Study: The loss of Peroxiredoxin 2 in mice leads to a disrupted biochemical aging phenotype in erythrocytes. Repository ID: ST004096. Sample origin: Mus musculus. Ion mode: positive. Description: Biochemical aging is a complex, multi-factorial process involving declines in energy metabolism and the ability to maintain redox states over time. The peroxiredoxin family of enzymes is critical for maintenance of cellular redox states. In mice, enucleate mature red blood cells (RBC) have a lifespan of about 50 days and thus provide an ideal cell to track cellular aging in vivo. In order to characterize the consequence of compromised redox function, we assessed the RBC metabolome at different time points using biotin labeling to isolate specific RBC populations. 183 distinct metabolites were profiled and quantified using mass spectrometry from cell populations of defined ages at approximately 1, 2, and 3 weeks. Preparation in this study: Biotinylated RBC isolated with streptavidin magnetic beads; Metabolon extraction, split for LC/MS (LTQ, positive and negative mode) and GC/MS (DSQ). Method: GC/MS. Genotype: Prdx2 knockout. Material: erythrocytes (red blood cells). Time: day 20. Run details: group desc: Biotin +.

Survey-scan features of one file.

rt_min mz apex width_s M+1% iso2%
14.45 211.1 5.9e4 3 - -
14.45 357.3 7.3e4 2 - -
14.45 431.2 5.8e4 3 - -
14.45 221.1 1.3e5 11 - -
14.45 146.4 8.8e4 3 - -
14.45 81.1 5.8e4 1 - -
14.46 325.0 1.6e5 5 - -
14.46 133.3 8.8e4 3 - -
14.46 96.2 1.9e5 1 - -
14.46 249.0 5.9e4 2 - -
14.47 430.1 8.9e4 1 - -
14.47 149.1 7.7e4 4 - -
14.47 340.3 7.1e4 1 - -
14.47 194.0 6.0e4 1 - -
14.47 72.5 2.1e5 2 - -
14.47 119.1 7.5e4 4 - -
14.48 163.0 6.5e4 3 - -
14.48 131.1 7.2e4 5 - -
14.49 151.1 6.5e4 1 - -
14.50 219.2 8.2e4 1 - -
14.50 95.3 7.9e4 2 - -
14.50 146.2 7.8e4 2 - -
14.50 55.1 6.8e4 9 - -
14.50 134.5 6.5e4 2 - -
14.50 266.7 1.1e5 2 - -
14.50 265.1 1.0e5 2 - -
14.50 97.1 7.7e4 2 - -
14.50 211.2 5.7e4 2 - -
14.50 429.7 5.9e4 4 - -
14.52 135.1 1.2e5 3 - -
14.52 340.4 1.1e5 2 - -
14.52 132.3 7.8e4 3 - -
14.52 115.1 6.1e4 3 - -
14.52 72.3 2.2e5 2 - -
14.52 205.2 1.7e5 1 - -
14.52 117.0 8.6e4 1 - -
14.52 71.1 6.0e4 1 - -
14.53 339.2 6.2e4 2 - -
14.54 280.3 1.2e5 1 - -
14.54 343.6 7.3e4 2 - -
14.54 163.2 8.0e4 2 - -
14.54 328.1 7.8e4 1 - -
14.54 128.9 6.8e4 1 - -
14.55 399.1 5.8e4 1 - -
14.55 269.1 5.7e4 2 - -
14.55 326.3 7.6e4 1 - -
14.56 340.5 1.1e5 2 - -
14.56 251.1 7.0e4 4 - -
14.56 205.5 1.5e5 2 - -
14.56 429.1 1.1e5 2 - -
14.56 145.2 6.1e4 3 - -
14.57 194.1 7.0e4 3 - -
14.57 264.7 8.4e4 2 - -
14.57 415.1 7.7e4 1 - -
14.57 342.6 6.1e4 1 - -
14.58 192.1 1.1e5 5 - -
14.58 55.4 5.9e4 2 - -
14.59 326.1 8.0e4 5 - -
14.59 266.1 6.8e4 2 - -
14.59 401.0 6.1e4 2 - -
14.59 339.2 5.8e4 2 - -
14.59 132.9 1.7e5 6 - -
14.60 148.4 8.5e4 1 - -
14.60 210.1 5.8e4 1 - -
14.61 71.8 6.5e4 2 - -
14.61 149.3 7.9e4 4 20 18
14.61 96.9 6.1e4 2 - -
14.62 220.9 5.9e4 1 - -
14.62 95.2 8.8e4 3 - -
14.63 280.3 7.9e4 2 - -
14.64 429.4 1.1e5 2 - -
14.64 133.9 1.0e5 1 - -
14.64 134.3 1.4e5 1 - -
14.64 431.2 9.8e4 1 - -
14.64 118.4 8.4e4 1 - -
14.64 103.0 7.7e4 3 - -
14.64 71.6 6.6e4 1 - -
14.64 219.3 6.2e4 1 - -
14.64 120.2 5.9e4 1 - -
14.65 177.1 1.9e5 1 19 -
14.65 205.3 1.3e5 2 - -
14.65 220.2 9.9e4 1 - -
14.65 249.1 9.1e4 2 - -
14.65 135.2 8.8e4 1 - -
14.65 203.2 8.1e4 2 - -
14.65 129.1 7.8e4 2 - -
14.65 84.8 6.5e4 2 - -
14.65 81.0 6.3e4 1 - -
14.65 189.1 6.2e4 2 - -
14.65 293.2 6.1e4 1 22 -
14.65 119.2 2.1e5 1 - -
14.65 206.1 2.0e5 8 - -
14.65 91.1 6.0e4 1 - -
14.65 201.4 5.8e4 1 - -
14.66 416.2 7.3e4 2 - -
14.66 87.1 6.3e4 1 - -
14.66 203.6 6.1e4 1 - -
14.67 415.1 7.5e4 2 - -
14.67 97.5 6.2e4 1 - -
14.67 268.0 7.2e4 2 - -
14.68 205.7 1.4e5 2 - -
14.69 78.0 6.4e4 1 - -
14.70 342.1 1.6e5 3 - -
14.70 168.0 1.1e5 1 - -
14.70 265.8 9.4e4 1 - -
14.70 293.3 5.8e4 2 - -
14.70 280.5 1.1e5 2 - -
14.70 266.5 7.6e4 2 - -
14.71 86.2 2.6e5 1 - -
14.71 232.2 2.3e5 2 - -
14.71 343.3 2.3e5 2 - -
14.71 357.2 1.5e5 2 - -
14.71 344.3 1.5e5 1 - -
14.71 371.7 1.4e5 2 - -
14.71 278.5 9.0e4 1 - -
14.71 295.2 8.8e4 1 - -
14.71 340.1 7.8e4 1 - -
14.71 290.4 7.2e4 2 - -
14.71 62.1 7.1e4 2 - -
14.71 448.3 6.2e4 1 - -
14.71 356.3 2.2e5 2 - -
14.71 114.2 2.1e5 2 - -
14.71 222.3 1.9e5 2 - -
14.71 289.3 1.4e5 2 - -
14.71 463.5 9.2e4 2 - -
14.71 317.5 8.3e4 2 - -
14.71 454.1 6.5e4 1 - -
14.71 285.1 5.9e4 1 - -
14.72 240.7 1.9e5 2 - -
14.72 244.2 1.5e5 2 - -
14.72 54.0 1.5e5 2 - -
14.72 258.5 1.3e5 3 - -
14.72 60.1 1.3e5 2 - -
14.72 223.2 1.2e5 2 - -
14.72 321.4 9.3e4 1 - -
14.72 87.1 8.7e4 2 - -
14.72 351.8 8.7e4 2 - -
14.72 316.4 8.5e4 2 - -
14.72 348.0 8.2e4 2 - -
14.72 387.3 8.2e4 1 22 -
14.72 296.2 6.2e4 1 - -
14.72 365.1 2.6e5 2 - -
14.72 429.3 2.6e5 2 33 -
14.72 253.2 2.5e5 1 - -
14.72 180.2 2.3e5 2 - -
14.72 314.3 2.3e5 1 - -
14.72 230.3 2.3e5 1 - -
14.72 140.2 2.3e5 2 - -
14.72 66.1 2.2e5 2 - -
14.72 100.2 2.2e5 2 - -
14.72 324.2 2.2e5 2 - -
14.72 287.3 2.1e5 1 - -
14.72 243.2 2.1e5 2 - -
14.72 210.2 2.1e5 2 - -
14.72 102.2 1.9e5 1 - -
14.72 242.2 1.9e5 1 - -
14.72 342.3 1.8e5 2 - -
14.72 303.4 1.8e5 2 - -
14.72 363.9 1.8e5 2 - -
14.72 315.3 1.7e5 2 - -
14.72 239.6 1.7e5 1 - -
14.72 456.5 1.6e5 2 - -
14.72 345.4 1.6e5 1 - -
14.72 349.4 1.5e5 1 - -
14.72 285.4 1.4e5 2 - -
14.72 89.8 1.4e5 3 - -
14.72 350.4 1.3e5 1 - -
14.72 297.3 1.3e5 2 - -
14.72 442.0 1.3e5 1 - -
14.72 272.2 1.2e5 2 - -
14.72 288.3 1.1e5 2 - -
14.72 239.0 1.1e5 2 - -
14.72 286.3 1.1e5 1 - -
14.72 224.2 1.0e5 1 - -
14.72 225.3 9.7e4 2 - -
14.72 270.5 9.0e4 2 - -
14.72 237.2 8.9e4 2 - -
14.72 236.4 8.4e4 2 - -
14.72 347.5 8.4e4 2 - -
14.72 252.3 7.6e4 2 - -
14.72 319.3 7.3e4 1 - -
14.72 304.4 6.6e4 1 - -
14.72 363.2 6.5e4 2 - -
14.72 426.7 5.8e4 2 - -
14.72 211.2 2.6e5 1 - -
14.72 323.4 2.3e5 1 - -
14.72 65.1 2.2e5 1 - -
14.72 226.3 2.1e5 2 - -
14.72 430.4 2.1e5 1 - -
14.72 271.2 2.0e5 2 - -
14.72 258.1 1.5e5 2 - -
14.72 364.8 1.5e5 2 - -
14.72 365.6 1.4e5 2 - -
14.72 284.3 1.4e5 1 - -
14.72 312.4 1.4e5 2 - -
14.72 455.8 1.4e5 1 - -
14.72 318.3 1.2e5 2 - -
14.72 251.2 1.2e5 2 - -
14.72 250.2 1.1e5 2 - -
14.72 298.2 1.1e5 2 - -
14.72 269.3 1.1e5 2 - -
14.72 442.7 1.1e5 1 - -
14.72 88.1 9.5e4 2 - -
14.72 240.3 8.5e4 2 - -
14.72 267.7 8.0e4 2 - -
14.72 401.2 7.7e4 2 42 -
14.72 338.7 7.6e4 1 - -
14.72 346.3 7.5e4 1 - -
14.72 362.3 7.1e4 2 - -
14.72 440.7 6.6e4 2 - -
14.72 52.5 6.5e4 2 - -
14.72 270.1 6.4e4 1 - -
14.72 337.5 5.8e4 2 - -
14.73 283.0 2.3e5 2 - -
14.73 352.6 2.1e5 2 - -
14.73 429.1 1.5e5 4 - -
14.73 238.1 7.3e4 2 - -
14.73 416.3 6.6e4 2 44 -
14.75 299.0 6.0e4 2 - -
14.75 326.4 1.0e5 2 - -
14.75 268.2 7.2e4 2 - -
14.76 223.2 6.1e4 3 - -
14.76 128.6 2.1e5 2 - -
14.76 299.2 1.0e5 1 - -
14.76 120.8 9.3e4 2 - -
14.77 265.1 1.1e5 2 - -
14.77 266.2 1.0e5 2 - -
14.77 187.2 6.1e4 2 - -
14.77 210.1 1.0e5 1 - -
14.77 197.2 7.3e4 2 - -
14.77 116.8 6.4e4 2 - -
14.78 146.6 2.2e5 2 - -
14.78 96.9 9.2e4 2 - -
14.78 203.0 8.2e4 3 - -
14.78 248.8 7.2e4 1 - -
14.78 343.0 1.2e5 1 - -
14.78 203.5 9.9e4 2 - -
14.78 106.8 8.0e4 2 - -
14.78 325.3 7.6e4 4 - -
14.78 354.1 6.1e4 2 - -
14.79 190.8 1.9e5 2 - -
14.79 264.8 9.8e4 1 - -
14.80 324.7 7.0e4 1 - -
14.80 340.3 9.4e4 3 - -
14.80 253.1 5.9e4 2 - -
14.80 119.3 8.6e4 2 - -
14.81 130.8 1.0e5 2 - -
14.82 249.0 6.6e4 3 - -
14.82 431.2 6.8e4 1 - -
14.82 279.3 6.7e4 3 - -
14.82 95.1 1.2e5 3 - -
14.82 149.1 1.1e5 1 - -
14.82 344.2 6.8e4 1 - -
14.83 252.6 6.1e4 1 - -
14.83 103.0 5.8e4 2 - -
14.83 203.2 6.1e4 1 - -
14.84 57.1 7.4e4 1 - -
14.84 89.0 5.9e4 2 - -
14.84 132.1 1.1e5 2 - -
14.85 279.8 7.2e4 4 - -
14.85 72.2 1.9e5 3 - -
14.85 78.1 6.0e4 2 - -
14.85 340.4 8.4e4 3 - -
14.85 204.0 7.8e4 3 - -
14.85 401.1 7.1e4 5 - -
14.85 56.2 5.7e4 2 - -
14.86 205.9 1.7e5 2 - -
14.86 210.2 6.1e4 2 - -
14.87 266.7 1.2e5 1 - -
14.87 299.1 7.8e4 1 - -
14.87 204.6 6.5e4 3 - -
14.87 71.6 6.4e4 2 - -
14.87 415.3 5.9e4 4 - -
14.87 280.4 1.0e5 2 - -
14.87 343.0 1.2e5 3 28 -
14.87 190.6 9.6e4 2 - -
14.89 324.7 8.6e4 1 - -
14.89 329.3 5.7e4 1 - -
14.90 96.7 9.7e4 2 - -
14.90 128.8 6.3e4 3 - -
14.90 115.2 7.2e4 2 - -
14.90 134.8 8.2e4 1 - -
14.90 77.0 7.2e4 1 - -
14.91 72.1 9.5e4 3 - -
14.91 416.2 6.0e4 2 - -
14.91 329.0 7.7e4 3 - -
14.92 95.2 1.1e5 3 - -
14.92 204.8 8.1e4 1 - -
14.92 190.2 7.1e4 3 - -
14.92 134.1 5.9e4 2 - -
14.92 326.1 6.9e4 2 - -
14.93 251.0 8.7e4 2 - -
14.93 163.2 8.1e4 4 - -
14.93 96.8 7.7e4 4 - -
14.93 253.0 6.7e4 4 - -
14.93 146.3 1.2e5 2 - -
14.94 324.5 7.9e4 1 - -
14.94 280.4 1.7e5 4 - -
14.94 132.5 8.2e4 3 - -
14.95 177.0 1.4e5 3 - -
14.95 105.1 6.9e4 2 - -
14.95 265.0 1.2e5 2 - -
14.95 76.6 7.4e4 2 - -
14.95 279.3 6.8e4 3 - -
14.95 204.4 6.8e4 2 - -
14.96 340.1 7.8e4 2 - -
14.96 428.7 6.5e4 2 - -
14.97 223.1 8.7e4 1 - -
14.97 222.2 8.6e4 3 - -
14.97 326.6 7.1e4 2 - -
14.97 179.1 5.7e4 1 - -
14.97 203.9 8.0e4 3 - -
14.98 430.2 8.4e4 2 - -
14.98 267.1 1.7e5 10 - -
14.98 269.1 7.1e4 1 - -
14.98 284.1 5.9e4 2 - -
14.98 134.3 5.8e4 2 - -
14.99 343.3 7.5e4 3 - -
14.99 116.6 6.1e4 2 - -
14.99 55.1 8.1e4 2 - -
14.99 56.9 7.5e4 2 - -
14.99 148.8 6.6e4 2 - -
14.99 129.1 1.1e5 2 - -
14.99 343.1 9.2e4 5 32 -
14.99 93.1 8.4e4 1 - -
14.99 204.4 7.8e4 3 - -
14.99 328.4 6.1e4 2 - -
15.00 105.0 5.7e4 2 14 -
15.00 77.1 7.9e4 4 - -
15.00 94.9 7.8e4 2 - -
15.01 204.9 1.1e5 3 - -
15.01 210.0 7.8e4 1 - -
15.02 190.7 1.2e5 2 - -
15.02 145.1 9.0e4 2 - -
15.02 253.3 6.6e4 1 - -
15.02 356.4 6.0e4 2 - -
15.02 148.1 1.2e5 7 - -
15.02 117.4 5.9e4 2 - -
15.03 417.1 6.3e4 1 25 -
15.03 162.3 5.9e4 2 - -
15.04 119.4 8.8e4 1 - -
15.04 400.9 6.5e4 1 - -
15.04 163.1 5.9e4 2 - -
15.04 355.1 1.5e5 4 - -
15.04 118.8 7.5e4 1 - -
15.05 146.3 1.4e5 2 - -
15.05 239.1 5.9e4 2 - -
15.06 71.9 8.9e4 1 - -
15.06 93.1 5.8e4 2 - -
15.06 177.1 1.2e5 3 - -
15.06 265.5 7.5e4 1 - -
15.06 219.1 5.9e4 1 - -
15.07 266.2 6.6e4 4 - -
15.07 222.3 6.6e4 2 - -
15.07 192.1 1.1e5 12 - -
15.07 135.0 9.9e4 7 - -
15.07 133.9 8.6e4 2 - -
15.07 249.0 1.0e5 1 - -
15.07 253.1 6.8e4 4 - -
15.08 210.2 8.0e4 2 - -
15.08 190.2 6.7e4 2 - -
15.08 195.0 5.9e4 1 - -
15.08 204.4 8.5e4 3 - -
15.08 356.2 8.5e4 3 - -
15.09 328.1 9.1e4 1 - -
15.09 149.1 8.8e4 5 - -
15.09 132.1 7.8e4 4 - -
15.09 343.3 7.5e4 1 - -
15.09 280.0 7.3e4 2 - -
15.09 416.2 5.7e4 2 - -
15.09 313.2 5.9e4 2 - -
15.10 343.0 1.3e5 4 - -
15.10 340.2 8.9e4 4 - -
15.10 203.2 6.0e4 2 - -
15.10 88.9 5.8e4 1 - -
15.11 344.1 5.9e4 1 - -
15.11 280.5 1.5e5 2 - -
15.11 117.1 7.1e4 3 - -
15.12 59.1 8.0e4 3 - -
15.13 133.8 9.3e4 2 - -
15.13 194.0 9.2e4 1 - -
15.13 268.1 6.3e4 1 - -
15.14 119.2 6.0e4 2 - -
15.14 327.0 1.6e5 9 - -
15.14 146.5 1.5e5 4 - -
15.14 203.3 6.9e4 2 - -
15.15 72.4 2.2e5 1 - -
15.15 266.2 9.5e4 1 - -
15.15 222.1 6.6e4 2 - -
15.15 355.2 2.3e5 2 35 -
15.15 343.3 1.3e5 3 - -
15.16 176.0 6.5e4 2 - -
15.16 204.2 8.4e4 7 - -
15.16 55.1 8.3e4 2 - -
15.16 251.0 6.7e4 2 - -
15.16 429.2 1.9e5 4 - -
15.17 249.1 1.0e5 5 - -
15.17 220.8 9.5e4 3 - -
15.18 96.9 1.1e5 4 - -
15.18 326.1 9.4e4 3 - -
